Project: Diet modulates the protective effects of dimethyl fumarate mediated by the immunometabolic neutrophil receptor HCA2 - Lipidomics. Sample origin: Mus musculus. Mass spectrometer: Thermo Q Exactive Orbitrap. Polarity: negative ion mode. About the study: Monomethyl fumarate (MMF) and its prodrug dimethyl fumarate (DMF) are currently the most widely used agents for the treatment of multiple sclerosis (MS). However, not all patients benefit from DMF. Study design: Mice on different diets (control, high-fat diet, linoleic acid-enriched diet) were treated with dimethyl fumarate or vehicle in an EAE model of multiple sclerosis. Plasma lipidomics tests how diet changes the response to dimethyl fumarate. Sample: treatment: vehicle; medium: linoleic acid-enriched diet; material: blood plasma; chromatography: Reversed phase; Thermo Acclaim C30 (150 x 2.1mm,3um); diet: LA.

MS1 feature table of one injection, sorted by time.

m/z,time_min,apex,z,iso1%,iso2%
390.375,16.52,8.4e4,-,-,-
1185.736,16.52,6.4e4,1,78,-
769.648,16.52,6.4e4,-,-,-
986.796,16.52,5.1e4,-,-,-
1054.783,16.52,4.7e4,-,-,-
860.642,16.52,4.4e4,-,-,-
826.597,16.56,8.2e5,1,53,-
826.679,16.56,7.4e5,1,47,-
872.684,16.56,6.3e5,1,50,-
791.539,16.56,4.8e5,1,51,-
885.709,16.56,4.0e5,-,-,-
781.510,16.56,3.3e5,1,55,38
847.694,16.56,2.7e5,1,54,-
900.671,16.56,1.9e5,1,61,-
1166.535,16.56,1.8e5,-,-,-
862.656,16.56,1.7e5,-,-,-
940.671,16.56,1.4e5,1,64,-
1302.508,16.56,1.1e5,-,-,-
868.647,16.56,1.1e5,-,-,-
1032.744,16.56,6.4e4,-,-,-
1008.661,16.56,6.2e4,-,-,-
896.677,16.62,2.6e5,1,59,-
898.692,16.62,1.4e5,1,50,-
932.714,16.62,1.1e5,-,-,-
498.785,16.62,7.6e4,-,-,-
1095.752,16.62,4.7e4,-,-,-
688.603,16.67,9.8e5,1,52,33
715.622,16.67,5.5e5,-,-,-
765.522,16.67,3.3e5,-,-,-
914.689,16.67,3.0e5,1,68,20
766.619,16.67,2.0e5,-,-,-
844.688,16.67,1.9e5,-,-,-
882.706,16.67,1.8e5,1,57,-
1397.571,16.67,6.7e4,-,-,-
808.624,16.73,5.3e5,1,45,-
710.632,16.73,4.7e5,1,49,-
1121.613,16.73,3.7e5,1,43,38
914.783,16.73,3.4e5,1,57,-
742.659,16.73,2.8e5,-,-,-
859.623,16.73,2.8e5,-,-,-
1349.619,16.73,2.5e5,1,65,-
734.592,16.73,2.0e5,-,-,-
946.807,16.73,1.9e5,-,-,-
1325.574,16.73,1.8e5,1,77,58
680.620,16.73,1.7e5,-,-,-
1216.618,16.73,1.6e5,1,60,-
784.502,16.73,1.6e5,1,55,-
1868.313,16.73,1.4e5,1,71,58
2829.988,16.73,1.4e5,1,106,-
1938.309,16.73,1.3e5,-,-,-
748.543,16.73,1.3e5,-,-,-
1039.693,16.73,1.3e5,-,-,-
1553.581,16.73,1.3e5,1,59,-
1057.635,16.73,1.2e5,-,-,-
989.649,16.73,1.2e5,-,-,-
2096.319,16.73,1.2e5,1,77,-
1107.681,16.73,1.2e5,-,-,-
2004.283,16.73,1.1e5,-,-,-
1125.625,16.73,1.0e5,-,-,-
876.612,16.73,9.8e4,-,-,-
863.659,16.73,9.4e4,-,-,-
1261.596,16.73,9.2e4,-,-,-
958.730,16.73,9.0e4,-,-,-
2209.238,16.73,8.8e4,-,-,-
750.541,16.73,8.5e4,-,-,-
1529.535,16.73,8.4e4,1,78,70
867.659,16.73,7.9e4,-,-,-
1121.765,16.73,5.7e4,1,107,-
1335.603,16.77,9.0e5,1,58,24
1674.384,16.77,8.6e5,1,107,60
1742.370,16.77,8.4e5,1,103,52
1810.357,16.77,7.5e5,1,111,58
1878.343,16.77,6.0e5,1,118,69
1946.329,16.77,5.5e5,1,105,60
873.711,16.77,5.3e5,1,64,-
1403.591,16.77,5.3e5,1,68,24
941.697,16.77,5.0e5,1,52,13
917.651,16.77,4.7e5,1,46,39
2014.317,16.77,4.3e5,1,115,68
2082.300,16.77,3.9e5,1,106,66
1471.579,16.77,3.9e5,1,68,29
985.639,16.77,3.9e5,1,59,48
1053.626,16.77,3.8e5,1,58,42
1145.658,16.77,3.8e5,1,72,-
1077.670,16.77,3.6e5,1,69,-
1213.645,16.77,3.5e5,1,59,-
1009.683,16.77,3.4e5,1,56,-
876.681,16.77,3.0e5,1,58,-
1189.600,16.77,2.8e5,1,60,50
1539.566,16.77,2.8e5,1,60,26
1257.587,16.77,2.6e5,1,65,40
1080.642,16.77,2.6e5,1,49,-
851.664,16.77,2.5e5,1,36,-
2150.286,16.77,2.4e5,1,132,94
1148.628,16.77,2.3e5,1,48,-
1012.658,16.77,2.3e5,1,51,-
1417.609,16.77,2.1e5,1,70,-
903.721,16.77,2.1e5,1,58,-
944.670,16.77,2.0e5,1,61,-
2218.277,16.77,2.0e5,1,107,70
